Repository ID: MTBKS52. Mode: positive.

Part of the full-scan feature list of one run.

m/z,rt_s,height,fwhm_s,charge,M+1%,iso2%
963.282,331,3.9e1,4,-,-,-
821.231,332,1.8e1,4,-,-,-
169.973,332,1.6e1,4,-,-,-
102.092,332,1.4e1,4,-,-,-
759.211,332,6.4e1,3,-,-,-
672.193,332,2.5e1,3,-,-,-
714.191,333,6.0e1,3,-,-,-
835.261,334,5.9e1,4,-,-,-
716.192,334,3.4e1,3,-,-,-
557.154,335,6.9e1,4,1,36,-
128.951,335,4.5e1,24,-,-,-
285.168,335,3.7e1,6,-,-,-
595.288,335,6.8e1,2,-,-,-
511.177,335,1.9e1,3,-,-,-
667.205,335,1.6e1,4,-,-,-
620.222,336,1.9e1,3,-,-,-
158.007,336,2.9e1,6,-,-,-
609.293,336,1.4e1,3,-,-,-
431.165,337,1.6e1,4,-,-,-
111.981,337,1.6e1,9,-,-,-
741.201,338,3.7e1,4,-,-,-
141.959,338,4.7e1,7,-,-,-
186.958,338,3.2e1,15,-,-,-
401.165,338,2.7e1,4,-,-,-
111.019,339,4.5e1,25,-,-,-
169.976,339,1.8e1,8,-,-,-
565.150,339,1.4e1,4,-,-,-
154.994,340,2.1e1,8,-,-,-
787.228,341,1.9e1,4,-,-,-
110.020,342,2.0e1,10,-,-,-
405.120,342,5.1e1,3,-,-,-
743.227,342,3.3e1,4,-,-,-
493.129,343,5.3e1,8,-,-,-
285.168,343,4.8e1,4,-,-,-
130.963,343,4.3e1,5,-,-,-
158.008,344,2.5e1,5,-,-,-
112.016,345,2.5e1,12,-,-,-
100.509,346,1.5e1,5,-,-,-
158.001,347,3.0e1,13,-,-,-
1052.721,347,1.9e1,3,-,-,-
493.123,348,3.2e1,4,-,-,-
330.071,348,2.9e1,2,-,-,-
102.013,349,1.4e1,3,-,-,-
186.958,350,3.9e1,3,-,-,-
468.231,351,5.0e1,2,-,-,-
719.213,352,4.1e1,4,-,-,-
113.964,352,6.1e1,38,-,-,-
775.205,354,6.1e1,3,-,-,-
775.194,355,4.6e1,6,-,-,-
233.986,355,2.8e1,4,-,-,-
139.037,355,7.0e1,4,-,-,-
515.248,355,5.0e1,4,-,-,-
121.028,355,3.7e1,3,-,-,-
232.975,355,1.7e1,3,-,-,-
1285.644,356,3.0e1,2,-,-,-
1707.960,356,3.3e1,4,-,-,-
340.124,356,2.6e1,4,-,-,-
867.242,356,1.4e1,2,-,-,-
689.185,357,4.6e1,4,-,-,-
358.140,357,4.6e1,4,-,-,-
1209.888,357,2.1e1,3,-,-,-
110.018,357,2.1e1,10,-,-,-
690.198,357,1.5e1,4,-,-,-
493.137,358,1.8e1,5,-,-,-
685.158,360,2.1e1,5,-,-,-
193.119,361,3.6e1,3,-,-,-
128.953,362,5.1e1,21,-,-,-
719.204,362,2.2e1,6,-,-,-
625.135,362,1.3e1,3,-,-,-
130.966,363,5.7e1,19,-,-,-
631.157,364,5.7e1,4,-,-,-
776.206,364,6.0e1,3,-,-,-
112.016,364,2.5e1,17,-,-,-
130.968,365,5.6e1,4,-,-,-
353.082,365,3.1e1,5,-,-,-
557.166,365,3.0e1,3,-,-,-
827.269,366,3.6e1,3,-,-,-
158.005,366,2.4e1,6,-,-,-
111.986,368,2.2e1,8,-,-,-
509.134,368,1.9e1,6,-,-,-
393.085,368,4.4e1,4,-,-,-
139.986,368,1.6e1,3,-,-,-
171.991,369,1.7e1,8,-,-,-
130.010,369,1.7e1,7,-,-,-
1461.474,369,4.0e1,7,-,-,-
817.223,369,2.5e1,2,-,-,-
1702.177,370,1.4e1,3,-,-,-
182.984,370,1.3e1,4,-,-,-
797.234,370,1.5e1,4,-,-,-
669.184,371,2.2e1,3,-,-,-
115.966,371,1.7e1,9,-,-,-
1209.503,371,1.4e1,5,-,-,-
154.997,372,1.7e1,3,-,-,-
156.971,372,1.5e1,5,-,-,-
171.997,372,1.3e1,6,-,-,-
141.959,373,4.4e1,11,-,-,-
111.981,373,2.4e1,6,-,-,-
342.304,374,5.6e1,4,-,-,-
796.265,374,2.8e1,7,-,-,-
102.011,374,1.4e1,8,-,-,-
659.193,375,4.6e1,4,-,-,-
115.072,376,2.4e1,4,-,-,-
316.166,376,1.9e1,3,-,-,-
112.019,377,2.4e1,10,-,-,-
271.190,377,2.2e1,3,-,-,-
509.143,377,5.7e1,4,-,-,-
186.958,377,3.6e1,9,-,-,-
331.079,378,5.7e1,3,-,-,-
130.008,378,1.4e1,4,-,-,-
399.194,379,5.9e1,4,-,-,-
111.018,380,5.8e1,39,-,-,-
431.136,380,5.7e1,4,-,-,-
422.274,380,3.7e1,2,-,-,-
807.332,380,2.9e1,3,-,-,-
806.324,380,2.8e1,2,-,-,-
433.135,380,2.0e1,3,-,-,-
215.165,381,2.4e1,4,-,-,-
847.244,381,2.0e1,5,-,-,-
401.168,381,1.9e1,3,-,-,-
613.154,381,4.2e1,5,-,-,-
895.259,381,1.8e1,3,-,-,-
169.978,381,1.5e1,9,-,-,-
478.144,382,2.9e1,2,-,-,-
457.105,383,4.2e1,4,-,-,-
186.957,384,4.0e1,11,-,-,-
807.179,384,2.3e1,4,1,83,-
556.148,385,6.8e1,3,-,-,-
817.192,385,4.8e1,4,1,57,-
1579.421,385,4.1e1,3,-,-,-
779.233,385,3.6e1,5,-,-,-
111.981,385,2.2e1,3,-,-,-
834.159,385,1.8e1,3,-,-,-
418.157,386,1.5e1,3,-,-,-
195.136,387,2.6e1,4,-,-,-
110.018,387,2.4e1,16,-,-,-
177.131,387,1.8e1,4,-,-,-
169.976,389,1.6e1,8,-,-,-
113.964,389,6.7e1,66,-,-,-
420.090,389,3.2e1,4,-,-,-
112.014,390,3.0e1,24,-,-,-
405.117,390,5.6e1,5,-,-,-
158.002,391,3.3e1,18,-,-,-
186.959,392,4.3e1,5,-,-,-
791.271,392,1.8e1,3,-,-,-
115.967,393,2.0e1,5,-,-,-
100.508,393,1.7e1,14,-,-,-
128.952,394,5.4e1,27,-,-,-
112.016,394,2.6e1,7,-,-,-
102.016,395,1.5e1,10,-,-,-
171.994,396,1.5e1,8,-,-,-
112.012,398,3.0e1,6,-,-,-
102.092,398,1.3e1,11,-,-,-
130.010,402,1.5e1,5,-,-,-
141.959,403,5.1e1,18,-,-,-
111.983,403,2.2e1,10,-,-,-
110.017,403,1.9e1,7,-,-,-
114.969,405,1.4e1,7,-,-,-
557.162,405,4.2e1,4,-,-,-
130.967,406,6.7e1,49,-,-,-
102.014,406,1.5e1,8,-,-,-
182.978,407,1.8e1,5,-,-,-
128.954,407,5.4e1,7,-,-,-
821.216,408,2.6e1,5,-,-,-
110.021,408,2.1e1,4,-,-,-
285.171,409,3.6e1,2,-,-,-
186.955,409,4.3e1,14,-,-,-
115.965,410,2.1e1,13,-,-,-
130.005,411,1.6e1,10,-,-,-
112.961,412,1.7e1,3,-,-,-
158.003,414,2.8e1,15,-,-,-
128.951,414,5.8e1,12,-,-,-
102.014,415,1.5e1,7,-,-,-
171.995,416,1.7e1,4,-,-,-
111.981,416,2.5e1,4,-,-,-
112.957,418,1.7e1,5,-,-,-
616.290,419,2.1e1,5,-,-,-
157.999,420,2.4e1,6,-,-,-
130.007,420,1.8e1,6,-,-,-
115.968,420,1.8e1,4,-,-,-
100.507,421,1.6e1,13,-,-,-
491.129,421,1.6e1,4,-,-,-
557.164,422,5.7e1,5,-,-,-
112.016,422,3.2e1,14,-,-,-
128.954,423,5.5e1,12,-,-,-
145.929,423,1.4e1,6,-,-,-
110.016,423,3.0e1,11,-,-,-
154.994,423,1.7e1,3,-,-,-
877.256,423,1.5e1,4,-,-,-
509.154,424,2.0e1,4,-,-,-
186.957,424,4.3e1,4,-,-,-
113.966,425,5.8e1,4,-,-,-
157.998,426,2.3e1,5,-,-,-
839.210,426,1.7e1,5,-,-,-
111.985,426,1.7e1,6,-,-,-
330.074,426,5.3e1,4,-,-,-
112.016,427,2.9e1,4,-,-,-
712.206,428,7.1e1,3,-,-,-
645.295,428,3.1e1,4,-,-,-
682.196,429,2.8e1,4,-,-,-
384.156,430,4.2e1,5,-,-,-
604.435,430,3.6e1,5,-,-,-
159.117,430,6.8e1,4,-,-,-
1091.506,430,5.9e1,5,-,-,-
277.203,430,5.6e1,4,-,-,-
171.106,430,3.0e1,6,-,-,-
720.357,430,1.8e1,3,-,-,-
723.356,430,1.6e1,4,-,-,-
346.256,431,7.4e1,5,-,-,-
585.412,431,7.3e1,3,-,-,-
709.369,431,6.8e1,5,-,-,-
133.100,431,4.9e1,3,-,-,-
695.392,431,4.5e1,3,-,-,-
387.143,431,3.7e1,4,-,-,-
706.373,431,3.6e1,4,-,-,-
107.087,431,3.0e1,4,-,-,-
813.292,431,2.0e1,3,-,-,-
125.098,431,1.9e1,4,-,-,-
361.280,431,1.7e1,5,-,-,-
1063.542,431,1.4e1,5,-,-,-
267.067,431,5.7e1,5,-,-,-
167.144,431,4.9e1,6,-,-,-
135.117,431,4.8e1,5,-,-,-
657.461,431,1.7e1,3,-,-,-
163.038,431,1.5e1,4,-,-,-
145.102,432,1.4e1,3,-,-,-
558.168,433,2.1e1,4,-,-,-
557.157,433,6.3e1,5,-,-,-
139.986,433,1.5e1,4,-,-,-
100.508,435,1.9e1,18,-,-,-
169.977,435,1.8e1,4,-,-,-
661.271,436,3.6e1,6,-,-,-
130.006,437,1.5e1,6,-,-,-
159.965,437,1.7e1,3,-,-,-
154.992,437,1.7e1,5,-,-,-
186.954,438,3.5e1,3,-,-,-
171.992,438,1.5e1,4,-,-,-
110.018,441,2.2e1,19,-,-,-
139.988,441,1.6e1,16,-,-,-
141.960,444,5.3e1,20,-,-,-
226.177,444,3.1e1,6,-,-,-
115.966,444,1.8e1,8,-,-,-
182.979,444,1.5e1,5,-,-,-
226.184,445,3.2e1,5,-,-,-
130.968,445,6.6e1,12,-,-,-
396.219,446,2.0e1,3,-,-,-
433.112,446,1.3e1,4,-,-,-
102.013,447,1.5e1,12,-,-,-
331.083,449,1.5e1,8,-,-,-
112.960,450,1.5e1,8,-,-,-
130.008,451,1.8e1,4,-,-,-
323.082,452,4.6e1,5,-,-,-
110.015,452,1.8e1,5,-,-,-
147.118,452,6.1e1,6,-,-,-
186.957,452,3.7e1,5,-,-,-
283.063,452,3.0e1,4,-,-,-
171.996,453,1.5e1,3,-,-,-
331.073,453,1.3e1,6,-,-,-
105.071,453,1.3e1,7,-,-,-
613.297,454,7.4e1,5,-,-,-
251.120,454,1.6e1,2,-,-,-
123.116,455,1.7e1,6,-,-,-
267.069,455,6.1e1,9,-,-,-
1098.558,455,4.5e1,3,-,-,-
253.077,455,2.2e1,6,-,-,-
1068.604,455,1.5e1,3,-,-,-
308.088,456,2.8e1,6,-,-,-
388.168,456,2.3e1,2,-,-,-
259.205,456,5.3e1,3,-,-,-
711.390,456,2.0e1,6,-,-,-
348.275,457,6.9e1,7,-,-,-
1097.534,457,5.9e1,6,1,101,-
1100.553,457,4.4e1,5,-,-,-
386.169,457,4.3e1,6,-,-,-
171.104,457,4.2e1,7,-,-,-
186.957,457,2.8e1,3,-,-,-
401.190,457,2.0e1,6,-,-,-
377.313,457,1.9e1,4,-,-,-
607.452,457,7.0e1,4,1,29,-
625.457,457,5.9e1,5,-,-,-
133.101,457,5.7e1,6,-,-,-
151.116,457,4.4e1,4,-,-,-
490.353,457,3.1e1,4,-,-,-
817.318,457,1.8e1,5,-,-,-
111.082,457,1.5e1,3,-,-,-
369.200,458,7.1e1,6,-,-,-
167.144,458,5.8e1,4,-,-,-
313.234,458,4.9e1,3,-,-,-
596.299,458,4.7e1,4,-,-,-
699.425,458,3.8e1,5,-,-,-
661.481,458,3.1e1,4,-,-,-
597.310,458,2.7e1,3,-,-,-
125.097,458,1.7e1,7,-,-,-
109.103,458,1.6e1,5,-,-,-
525.361,458,1.5e1,4,-,-,-
128.949,459,2.6e1,5,-,-,-
158.004,459,2.6e1,6,-,-,-
115.965,460,1.6e1,2,-,-,-
323.085,460,1.3e1,3,-,-,-
123.078,461,1.7e1,2,-,-,-
268.080,461,4.4e1,7,-,-,-
139.989,462,1.3e1,2,-,-,-
195.142,463,2.1e1,2,-,-,-
751.297,463,1.9e1,4,-,-,-
452.217,463,5.6e1,4,-,-,-
105.070,463,4.7e1,6,-,-,-
198.159,463,4.2e1,7,-,-,-
167.129,463,1.4e1,4,-,-,-
133.101,464,7.7e1,5,-,-,-
119.085,464,7.6e1,6,-,-,-
137.131,464,7.0e1,7,1,12,-
480.235,464,6.3e1,4,1,39,-
135.117,464,6.3e1,12,-,-,-
273.080,464,6.1e1,5,-,-,-
749.298,464,5.6e1,3,-,-,-
237.146,464,5.4e1,6,-,-,-
121.101,464,4.1e1,7,-,-,-
267.110,464,4.0e1,5,-,-,-
752.317,464,3.8e1,4,-,-,-
107.085,464,2.3e1,10,-,-,-
123.082,464,2.1e1,3,-,-,-
137.093,464,2.3e1,4,-,-,-
109.102,464,2.1e1,5,-,-,-
1461.699,464,2.0e1,3,-,-,-
478.233,464,2.0e1,4,-,-,-
552.321,464,1.7e1,5,-,-,-
130.010,467,1.4e1,8,-,-,-
130.966,467,5.5e1,12,-,-,-
111.982,468,2.5e1,5,-,-,-
186.958,468,4.9e1,15,-,-,-
139.991,468,1.3e1,3,-,-,-
158.003,470,3.5e1,12,-,-,-
115.965,470,1.8e1,6,-,-,-
552.335,472,2.1e1,6,-,-,-
130.006,473,1.5e1,5,-,-,-
128.952,474,5.6e1,10,-,-,-
102.013,475,1.3e1,4,-,-,-
154.997,475,1.6e1,4,-,-,-
111.983,476,2.2e1,8,-,-,-
154.991,478,1.9e1,12,-,-,-
141.961,479,5.3e1,18,-,-,-
171.990,480,1.5e1,6,-,-,-
169.974,482,1.5e1,3,-,-,-
139.988,483,2.2e1,7,-,-,-
114.964,483,1.5e1,4,-,-,-
115.964,483,2.0e1,5,-,-,-
158.004,484,2.7e1,6,-,-,-
115.967,485,2.2e1,4,-,-,-
143.960,485,1.6e1,4,-,-,-
141.962,486,5.5e1,11,-,-,-
130.969,486,5.2e1,4,-,-,-
111.521,486,1.5e1,6,-,-,-
113.965,489,6.8e1,61,-,-,-
154.998,489,2.2e1,4,-,-,-
149.020,489,1.4e1,5,-,-,-
112.963,490,2.1e1,4,-,-,-
111.982,491,2.2e1,5,-,-,-
110.018,491,2.5e1,15,-,-,-
169.976,492,2.2e1,5,-,-,-
100.508,492,2.0e1,12,-,-,-
115.968,495,1.9e1,4,-,-,-
184.981,495,1.4e1,2,-,-,-
158.002,496,3.0e1,7,-,-,-
130.967,496,5.5e1,33,-,-,-
111.985,496,2.1e1,9,-,-,-
112.962,496,1.6e1,4,-,-,-
111.517,496,1.4e1,9,-,-,-
186.959,497,4.3e1,7,-,-,-
182.983,497,1.7e1,3,-,-,-
128.952,498,5.8e1,29,-,-,-
100.508,498,1.8e1,13,-,-,-
186.954,499,4.8e1,7,-,-,-
228.194,500,6.2e1,9,-,-,-
141.959,502,5.7e1,26,-,-,-
182.976,503,2.2e1,9,-,-,-
102.016,503,1.5e1,8,-,-,-
139.989,503,1.6e1,6,-,-,-
169.976,505,2.1e1,9,-,-,-
143.963,506,1.5e1,7,-,-,-
186.957,507,4.1e1,3,-,-,-
110.018,508,3.1e1,17,-,-,-
157.999,508,2.8e1,8,-,-,-
111.984,508,2.2e1,6,-,-,-
130.008,508,1.8e1,9,-,-,-
159.964,509,1.5e1,4,-,-,-
154.992,509,1.5e1,5,-,-,-
497.311,510,1.8e1,3,-,-,-
100.510,511,1.9e1,8,-,-,-
182.985,513,1.8e1,4,-,-,-
115.964,513,2.1e1,4,-,-,-
241.887,513,1.8e1,8,-,-,-
139.986,513,1.6e1,9,-,-,-
186.956,515,4.9e1,5,-,-,-
111.983,515,2.2e1,32,-,-,-
100.507,516,2.1e1,7,-,-,-
158.005,519,3.6e1,15,-,-,-
169.977,520,2.2e1,13,-,-,-
141.959,521,5.6e1,13,-,-,-
139.989,521,2.2e1,3,-,-,-
186.954,523,4.2e1,5,-,-,-
154.992,527,2.3e1,4,-,-,-
